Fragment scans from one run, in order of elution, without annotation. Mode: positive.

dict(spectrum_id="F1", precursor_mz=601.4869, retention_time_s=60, ms2=[(601.486,1.00),(229.003,0.44),(213.007,0.35),(197.013,0.30),(179.001,0.29),(194.997,0.27),(214.986,0.20),(164.986,0.20),(180.980,0.20),(210.991,0.17),(196.975,0.17),(247.011,0.16),(198.992,0.15),(230.003,0.10)])

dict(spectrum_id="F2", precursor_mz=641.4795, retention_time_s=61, ms2=[(641.479,1.00),(603.487,0.08),(604.490,0.07),(621.492,0.06),(153.002,0.06),(121.013,0.06),(601.485,0.05),(171.012,0.05),(196.989,0.05),(230.997,0.05),(180.998,0.05),(254.097,0.05),(283.263,0.05),(311.291,0.04)])

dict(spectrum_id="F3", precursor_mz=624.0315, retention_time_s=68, ms2=[(622.030,1.00),(540.005,0.14),(393.971,0.10),(475.996,0.09),(624.029,0.08),(455.995,0.08),(415.972,0.05),(477.985,0.05),(558.016,0.05),(353.964,0.04),(309.945,0.04),(351.956,0.04),(457.981,0.04),(373.965,0.04)])

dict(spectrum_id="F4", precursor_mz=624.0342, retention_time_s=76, ms2=[(622.028,1.00),(540.005,0.12),(477.986,0.09),(413.975,0.07),(331.952,0.07),(393.969,0.06),(558.017,0.05),(415.966,0.05),(621.956,0.04),(351.961,0.03),(333.956,0.03),(457.985,0.03),(269.936,0.03),(475.997,0.03)])

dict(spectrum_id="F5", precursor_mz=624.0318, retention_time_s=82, ms2=[(622.029,1.00),(540.004,0.15),(413.975,0.08),(477.989,0.08),(371.968,0.06),(393.970,0.06),(624.029,0.05),(475.993,0.05),(455.986,0.04),(351.959,0.04),(311.948,0.04),(558.015,0.04),(457.981,0.04),(267.941,0.03)])

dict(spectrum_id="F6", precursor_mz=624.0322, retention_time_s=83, ms2=[(622.028,1.00),(540.003,0.13),(393.971,0.06),(475.995,0.06),(331.954,0.05),(558.018,0.05),(289.945,0.05),(455.986,0.04),(477.989,0.04),(624.034,0.04),(478.994,0.03)])

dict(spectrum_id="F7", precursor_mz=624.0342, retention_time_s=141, ms2=[(622.029,1.00),(540.004,0.11),(477.986,0.10),(455.986,0.08),(393.965,0.07),(475.994,0.07),(558.015,0.05),(331.952,0.04),(391.973,0.04),(415.974,0.04),(624.038,0.03),(287.950,0.03)])

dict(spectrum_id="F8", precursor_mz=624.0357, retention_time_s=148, ms2=[(622.030,1.00),(540.006,0.18),(393.969,0.13),(477.990,0.10),(475.991,0.08),(455.990,0.08),(288.934,0.07),(558.016,0.06),(415.967,0.05),(413.980,0.05),(331.951,0.05),(351.959,0.05),(289.940,0.04),(212.910,0.04)])

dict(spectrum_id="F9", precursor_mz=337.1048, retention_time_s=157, ms2=[(337.105,1.00),(318.150,0.22),(335.145,0.12),(319.156,0.05)])

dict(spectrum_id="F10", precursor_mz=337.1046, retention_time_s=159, ms2=[(337.104,1.00),(318.151,0.32),(335.147,0.22),(97.064,0.09),(320.151,0.08),(175.111,0.08),(139.041,0.08),(157.106,0.08),(129.070,0.07),(319.157,0.07),(300.138,0.06),(167.083,0.05),(199.068,0.05),(219.102,0.04)])

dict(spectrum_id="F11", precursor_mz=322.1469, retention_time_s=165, ms2=[(322.147,1.00),(306.149,0.14),(131.086,0.11),(105.069,0.09),(128.066,0.08),(189.128,0.07),(97.010,0.07),(116.062,0.07),(205.125,0.07),(274.164,0.06),(288.140,0.06),(163.117,0.05),(209.122,0.05),(161.095,0.05)])

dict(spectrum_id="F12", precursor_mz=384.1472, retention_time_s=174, ms2=[(384.146,1.00),(366.135,0.66),(252.139,0.61),(168.048,0.55),(364.120,0.49),(152.052,0.47),(159.116,0.43),(100.114,0.42),(286.113,0.42),(382.130,0.38),(114.036,0.38),(333.140,0.37),(195.067,0.36),(217.080,0.35)])

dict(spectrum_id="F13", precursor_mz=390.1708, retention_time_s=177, ms2=[(390.171,1.00),(326.171,0.12),(97.010,0.12),(388.174,0.11),(188.052,0.11),(358.213,0.09),(128.145,0.09),(170.114,0.09),(205.079,0.08),(207.098,0.08),(374.211,0.08),(133.066,0.08),(179.080,0.07),(186.092,0.07)])

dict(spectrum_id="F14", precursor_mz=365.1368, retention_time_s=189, ms2=[(168.047,1.00),(169.056,0.63),(180.048,0.23),(153.061,0.22),(152.053,0.18),(274.125,0.15),(140.053,0.14),(198.059,0.12),(333.141,0.11),(365.135,0.08),(208.081,0.08),(150.037,0.08),(178.029,0.08),(236.109,0.07)])

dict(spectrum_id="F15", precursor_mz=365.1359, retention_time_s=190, ms2=[(168.048,1.00),(169.056,0.93),(347.219,0.44),(153.060,0.40),(333.138,0.30),(152.053,0.25),(198.059,0.25),(180.046,0.15),(315.193,0.15),(365.132,0.13),(147.115,0.13),(250.126,0.11),(140.053,0.11),(166.067,0.11)])

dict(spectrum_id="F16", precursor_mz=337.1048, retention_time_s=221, ms2=[(337.104,1.00),(335.214,0.13),(135.080,0.09),(335.146,0.08),(221.102,0.07),(261.159,0.06),(129.074,0.06),(318.131,0.06),(297.134,0.06),(157.097,0.05)])

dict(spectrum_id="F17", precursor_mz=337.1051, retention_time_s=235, ms2=[(337.105,1.00),(335.218,0.90),(155.074,0.08),(154.067,0.07),(271.204,0.07),(299.134,0.05),(317.136,0.05),(335.179,0.04),(105.067,0.04)])

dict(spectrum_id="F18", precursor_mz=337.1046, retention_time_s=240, ms2=[(337.106,1.00),(335.219,0.69),(335.151,0.37),(154.068,0.22),(152.050,0.19),(299.128,0.12),(299.193,0.09),(131.083,0.07),(155.077,0.06),(153.064,0.06),(317.133,0.06),(161.126,0.04)])

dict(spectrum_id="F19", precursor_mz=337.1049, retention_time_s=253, ms2=[(337.105,1.00),(335.216,0.23),(319.224,0.09),(137.057,0.07),(320.228,0.06),(143.086,0.05),(166.101,0.05),(131.092,0.04),(335.139,0.04)])

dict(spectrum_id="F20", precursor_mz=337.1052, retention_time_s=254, ms2=[(337.105,1.00),(319.224,0.15),(335.218,0.13),(318.153,0.08),(145.098,0.05),(301.216,0.05),(123.081,0.04)])

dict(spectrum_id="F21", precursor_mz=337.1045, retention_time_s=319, ms2=[(337.106,1.00),(206.115,0.19),(207.124,0.05),(319.243,0.05),(335.179,0.03)])

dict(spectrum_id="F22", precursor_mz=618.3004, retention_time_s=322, ms2=[(540.009,1.00),(558.009,0.61),(475.991,0.56),(331.954,0.53),(242.284,0.51),(603.415,0.45),(455.989,0.44),(393.965,0.44),(415.976,0.42),(171.112,0.41),(365.145,0.40),(351.962,0.40),(301.164,0.40),(287.955,0.39)])

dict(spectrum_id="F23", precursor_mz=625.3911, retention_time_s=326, ms2=[(625.390,1.00),(622.033,0.39),(623.030,0.15),(457.989,0.06),(540.014,0.06),(289.952,0.05),(337.104,0.05),(477.977,0.05),(285.959,0.05),(413.985,0.04),(269.936,0.04),(415.976,0.03)])

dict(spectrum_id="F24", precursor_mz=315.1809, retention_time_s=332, ms2=[(149.059,1.00),(272.147,0.90),(300.141,0.89),(178.069,0.41),(152.052,0.34),(164.051,0.34),(218.098,0.30),(105.035,0.26),(179.078,0.25),(153.063,0.20),(194.099,0.20),(258.127,0.18),(97.011,0.17),(206.103,0.17)])

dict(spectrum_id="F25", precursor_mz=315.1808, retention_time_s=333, ms2=[(149.059,1.00),(300.141,0.70),(272.145,0.48),(152.050,0.44),(153.061,0.29),(157.095,0.28),(179.076,0.25),(97.011,0.22),(105.032,0.21),(164.054,0.20),(178.067,0.17),(150.062,0.17),(313.237,0.16),(177.067,0.15)])

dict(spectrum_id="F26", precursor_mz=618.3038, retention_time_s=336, ms2=[(393.967,1.00),(475.997,0.94),(540.011,0.76),(248.980,0.63),(329.952,0.53),(395.983,0.49),(337.100,0.45),(310.995,0.44),(558.018,0.43),(413.984,0.40),(168.003,0.39),(371.964,0.38)])

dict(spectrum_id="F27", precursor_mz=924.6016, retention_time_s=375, ms2=[(922.598,1.00),(924.600,0.18),(922.003,0.10),(922.451,0.05),(923.007,0.03)])

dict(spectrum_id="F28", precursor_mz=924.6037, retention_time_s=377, ms2=[(922.596,1.00),(924.603,0.17),(922.001,0.04),(133.101,0.03)])

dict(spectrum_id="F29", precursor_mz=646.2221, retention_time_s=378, ms2=[(646.223,1.00),(502.162,0.61),(503.164,0.32),(504.163,0.32),(546.152,0.17),(363.066,0.15),(547.144,0.10),(485.134,0.10),(343.077,0.09),(329.061,0.09),(420.044,0.08),(305.997,0.08),(501.138,0.07),(499.180,0.07)])

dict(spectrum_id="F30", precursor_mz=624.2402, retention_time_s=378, ms2=[(622.028,1.00),(497.134,0.52),(212.030,0.46),(357.104,0.44),(624.243,0.33),(352.061,0.20),(311.100,0.16),(498.139,0.16),(451.130,0.15),(540.007,0.14),(558.014,0.13),(499.132,0.12),(213.034,0.12),(107.049,0.11)])

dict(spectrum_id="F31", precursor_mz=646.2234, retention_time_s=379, ms2=[(502.164,1.00),(646.224,0.80),(503.164,0.31),(546.152,0.27),(504.161,0.23),(486.132,0.10),(343.079,0.09),(547.154,0.08),(363.070,0.08),(342.070,0.07),(548.152,0.06),(386.059,0.06),(545.166,0.06),(499.184,0.06)])

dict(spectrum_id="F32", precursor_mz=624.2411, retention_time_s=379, ms2=[(497.133,1.00),(357.106,0.70),(212.030,0.67),(622.029,0.61),(624.240,0.57),(311.100,0.45),(498.137,0.36),(451.129,0.34),(195.003,0.26),(499.127,0.23),(352.060,0.22),(107.048,0.19),(172.079,0.17),(358.105,0.13)])

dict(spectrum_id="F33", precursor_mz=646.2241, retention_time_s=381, ms2=[(502.163,1.00),(646.224,0.68),(503.164,0.30),(546.152,0.22),(504.162,0.16),(363.067,0.12),(547.159,0.06),(548.152,0.05),(545.172,0.05),(599.225,0.05),(499.183,0.04),(342.070,0.04),(220.009,0.04),(473.116,0.04)])

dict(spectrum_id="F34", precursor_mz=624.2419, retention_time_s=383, ms2=[(622.029,1.00),(357.106,0.82),(497.135,0.76),(212.031,0.54),(311.099,0.51),(352.061,0.42),(624.242,0.39),(451.130,0.28),(172.079,0.27),(498.136,0.25),(141.037,0.18),(195.005,0.18),(499.130,0.17),(540.007,0.16)])

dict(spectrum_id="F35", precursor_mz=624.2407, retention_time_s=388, ms2=[(622.030,1.00),(497.133,0.19),(357.109,0.14),(212.031,0.12),(352.057,0.09),(413.976,0.09),(624.244,0.08),(498.141,0.08),(415.972,0.08),(311.101,0.07),(351.960,0.07),(455.992,0.06),(393.969,0.06),(258.036,0.06)])

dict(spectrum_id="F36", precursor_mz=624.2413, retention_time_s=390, ms2=[(622.031,1.00),(540.004,0.17),(357.106,0.16),(393.967,0.15),(212.030,0.15),(497.136,0.09),(391.970,0.09),(477.990,0.08),(475.997,0.08),(172.080,0.07),(624.248,0.07),(415.971,0.07),(413.981,0.07),(331.954,0.06)])

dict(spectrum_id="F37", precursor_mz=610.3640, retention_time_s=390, ms2=[(610.364,1.00),(157.099,0.22),(271.147,0.17),(608.348,0.13),(607.349,0.11),(129.071,0.11)])

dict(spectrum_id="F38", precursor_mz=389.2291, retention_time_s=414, ms2=[(389.231,1.00),(302.212,0.05)])

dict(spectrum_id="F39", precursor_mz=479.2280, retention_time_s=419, ms2=[(479.227,1.00),(477.275,0.09),(278.143,0.05)])

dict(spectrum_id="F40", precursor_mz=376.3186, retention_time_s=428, ms2=[(376.317,1.00),(195.121,0.12)])

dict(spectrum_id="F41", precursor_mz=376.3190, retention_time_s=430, ms2=[(376.319,1.00),(195.122,0.24),(196.129,0.03),(133.086,0.03),(177.112,0.02)])

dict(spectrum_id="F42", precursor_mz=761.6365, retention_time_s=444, ms2=[(392.314,1.00),(262.178,0.22),(393.317,0.21),(221.176,0.08),(394.318,0.05),(276.191,0.04),(374.303,0.04),(250.179,0.04),(178.118,0.04),(263.179,0.04),(290.206,0.04),(236.162,0.04),(375.299,0.03)])

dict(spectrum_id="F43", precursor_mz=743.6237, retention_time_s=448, ms2=[(374.302,1.00),(392.316,0.20),(375.306,0.17),(376.314,0.15),(262.176,0.12),(741.451,0.05),(371.217,0.04),(227.106,0.04)])

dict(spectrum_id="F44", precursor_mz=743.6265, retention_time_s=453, ms2=[(374.302,1.00),(375.304,0.32),(392.313,0.13),(262.173,0.11),(376.307,0.11),(390.287,0.09),(740.563,0.05)])

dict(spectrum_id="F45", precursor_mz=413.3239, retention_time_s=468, ms2=[(413.323,1.00),(376.312,0.12)])

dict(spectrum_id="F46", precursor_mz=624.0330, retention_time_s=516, ms2=[(622.029,1.00),(540.004,0.11),(393.977,0.07),(558.024,0.07),(199.012,0.06),(622.120,0.05),(621.507,0.05)])

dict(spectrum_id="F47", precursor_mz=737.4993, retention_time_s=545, ms2=[(737.500,1.00),(200.168,0.07),(201.166,0.06),(563.347,0.06),(716.526,0.03),(202.166,0.03)])

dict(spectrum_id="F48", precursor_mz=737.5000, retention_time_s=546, ms2=[(737.499,1.00),(716.513,0.10),(733.557,0.08),(551.503,0.07),(374.318,0.07)])

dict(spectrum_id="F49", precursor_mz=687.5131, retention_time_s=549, ms2=[(200.165,1.00),(687.513,0.37),(670.488,0.32),(201.169,0.20),(671.485,0.13),(156.138,0.12),(672.495,0.12),(202.170,0.08),(144.102,0.06),(187.109,0.05),(277.220,0.05)])

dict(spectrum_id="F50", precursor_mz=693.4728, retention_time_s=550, ms2=[(693.472,1.00),(200.168,0.13),(337.106,0.09),(299.250,0.08),(519.325,0.07),(254.101,0.06),(201.163,0.06)])

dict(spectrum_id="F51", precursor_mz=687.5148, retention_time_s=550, ms2=[(200.164,1.00),(687.513,0.24),(670.487,0.14),(671.492,0.13),(201.167,0.10),(156.140,0.04)])

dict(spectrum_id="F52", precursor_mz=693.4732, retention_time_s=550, ms2=[(693.474,1.00),(523.478,0.07),(201.169,0.05)])

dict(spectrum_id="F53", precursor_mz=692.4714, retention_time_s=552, ms2=[(692.471,1.00),(200.166,0.12),(338.111,0.05),(135.080,0.05)])

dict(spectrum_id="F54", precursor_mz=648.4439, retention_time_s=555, ms2=[(648.445,1.00),(337.105,0.12),(494.505,0.07),(493.495,0.06),(645.351,0.05),(338.104,0.04),(628.473,0.04),(646.484,0.03),(201.164,0.03),(202.175,0.03)])

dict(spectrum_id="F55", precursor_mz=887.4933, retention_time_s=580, ms2=[(887.495,1.00),(429.090,0.08),(672.344,0.07),(723.637,0.06),(671.338,0.06),(866.524,0.05),(329.243,0.04),(165.087,0.04)])

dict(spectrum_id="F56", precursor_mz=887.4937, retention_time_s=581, ms2=[(887.495,1.00),(671.347,0.05),(705.321,0.03),(883.575,0.03),(883.496,0.02),(268.112,0.02),(885.658,0.02)])

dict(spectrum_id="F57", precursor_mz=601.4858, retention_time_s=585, ms2=[(601.487,1.00),(179.000,0.52),(229.003,0.49),(214.987,0.42),(194.997,0.38),(197.012,0.27),(213.005,0.26),(247.014,0.25),(180.980,0.25),(198.989,0.22),(164.986,0.17),(199.991,0.15),(196.976,0.15),(230.002,0.13)])

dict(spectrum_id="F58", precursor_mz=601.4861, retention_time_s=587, ms2=[(601.486,1.00),(213.006,0.38),(229.000,0.34),(179.002,0.30),(194.995,0.29),(197.011,0.27),(214.986,0.23),(198.993,0.20),(210.989,0.20),(164.986,0.18),(180.980,0.18),(179.998,0.16),(247.013,0.13),(216.996,0.13)])

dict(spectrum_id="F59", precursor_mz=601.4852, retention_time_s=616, ms2=[(601.484,1.00),(229.002,0.32),(194.995,0.26),(213.006,0.25),(180.981,0.18),(179.001,0.17),(210.990,0.16),(197.011,0.15),(214.984,0.14),(198.991,0.14),(247.012,0.11),(214.006,0.10),(164.985,0.10),(229.999,0.09)])

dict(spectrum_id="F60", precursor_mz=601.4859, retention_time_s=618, ms2=[(601.484,1.00),(229.001,0.38),(213.006,0.34),(197.011,0.34),(194.995,0.33),(214.986,0.27),(179.001,0.26),(164.985,0.22),(180.980,0.21),(198.990,0.16),(196.974,0.13),(210.991,0.12),(230.001,0.10),(247.012,0.09)])

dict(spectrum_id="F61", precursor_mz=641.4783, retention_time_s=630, ms2=[(641.480,1.00),(171.014,0.22),(601.487,0.22),(603.485,0.15),(137.008,0.14),(121.012,0.13),(216.991,0.11),(391.298,0.10),(602.486,0.10),(194.994,0.09),(139.022,0.09),(201.025,0.09),(214.988,0.08),(407.301,0.08)])

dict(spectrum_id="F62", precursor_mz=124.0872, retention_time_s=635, ms2=[(124.087,1.00),(123.093,0.28)])

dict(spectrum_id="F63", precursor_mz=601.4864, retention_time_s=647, ms2=[(601.488,1.00),(179.001,0.43),(229.002,0.43),(194.997,0.39),(197.012,0.38),(213.005,0.34),(164.986,0.26),(196.975,0.23),(180.980,0.21),(210.993,0.21),(198.991,0.20),(230.000,0.15),(214.985,0.13),(247.013,0.12)])

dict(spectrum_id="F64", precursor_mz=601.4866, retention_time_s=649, ms2=[(601.486,1.00),(179.001,0.49),(229.001,0.48),(194.996,0.41),(214.987,0.35),(213.006,0.34),(197.011,0.29),(198.991,0.27),(180.980,0.26),(196.976,0.18),(164.987,0.17),(210.991,0.14),(247.013,0.12),(180.001,0.10)])

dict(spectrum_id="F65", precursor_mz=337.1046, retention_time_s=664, ms2=[(337.105,1.00),(335.179,0.12)])

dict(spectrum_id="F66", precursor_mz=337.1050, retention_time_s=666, ms2=[(337.104,1.00),(335.215,0.04),(335.176,0.04),(291.153,0.04)])

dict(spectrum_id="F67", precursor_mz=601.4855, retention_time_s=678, ms2=[(601.486,1.00),(194.996,0.47),(229.001,0.44),(197.011,0.39),(179.002,0.37),(213.006,0.36),(214.987,0.32),(198.992,0.25),(180.980,0.22),(164.985,0.22),(210.991,0.21),(196.977,0.15),(281.106,0.12),(232.992,0.11)])

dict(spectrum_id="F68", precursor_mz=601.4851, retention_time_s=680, ms2=[(601.485,1.00),(229.001,0.37),(179.001,0.37),(213.006,0.35),(194.996,0.33),(197.010,0.26),(214.985,0.26),(180.980,0.20),(196.977,0.16),(164.984,0.16),(198.991,0.15),(210.989,0.13),(230.002,0.13),(195.996,0.12)])

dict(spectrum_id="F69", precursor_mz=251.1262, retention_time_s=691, ms2=[(172.097,1.00),(186.115,0.11),(249.161,0.07),(194.079,0.07),(87.046,0.04)])

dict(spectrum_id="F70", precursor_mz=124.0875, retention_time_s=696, ms2=[(124.087,1.00),(122.073,0.04)])

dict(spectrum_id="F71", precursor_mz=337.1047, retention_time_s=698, ms2=[(337.104,1.00),(335.180,0.15),(335.218,0.06)])

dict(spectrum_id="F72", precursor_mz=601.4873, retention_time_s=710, ms2=[(601.487,1.00),(229.001,0.52),(179.002,0.36),(197.012,0.34),(194.997,0.30),(213.007,0.29),(180.982,0.26),(164.984,0.25),(198.991,0.24),(196.974,0.22),(214.987,0.19),(210.992,0.17),(230.002,0.13),(247.013,0.09)])

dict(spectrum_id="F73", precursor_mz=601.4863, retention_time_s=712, ms2=[(601.487,1.00),(229.001,0.40),(213.007,0.31),(194.996,0.31),(197.012,0.29),(179.001,0.28),(198.991,0.21),(214.986,0.21),(210.992,0.20),(196.975,0.15),(164.986,0.13),(180.981,0.12),(230.001,0.11),(247.012,0.10)])

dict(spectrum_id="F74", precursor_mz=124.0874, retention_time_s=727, ms2=[(124.087,1.00),(123.092,0.27)])

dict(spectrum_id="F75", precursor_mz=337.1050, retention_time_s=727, ms2=[(337.104,1.00),(335.186,0.07),(268.111,0.05)])

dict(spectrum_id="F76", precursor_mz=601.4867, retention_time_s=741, ms2=[(601.486,1.00),(179.001,0.56),(229.001,0.55),(213.007,0.42),(194.997,0.36),(197.012,0.30),(214.987,0.25),(198.992,0.24),(180.982,0.21),(210.990,0.20),(164.986,0.19),(180.002,0.14),(195.998,0.13),(196.975,0.11)])

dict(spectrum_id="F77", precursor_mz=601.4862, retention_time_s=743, ms2=[(601.487,1.00),(213.006,0.56),(229.001,0.48),(194.997,0.38),(179.002,0.37),(214.985,0.31),(197.009,0.31),(164.986,0.31),(180.982,0.29),(198.991,0.28),(210.991,0.17),(230.001,0.13),(180.002,0.11),(232.999,0.11)])

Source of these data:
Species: Cyanobacteria
Instrument: maXis
Study: Cyanobacteria Plate 32 33 34
Keywords: cyanobacterial extracts
Repository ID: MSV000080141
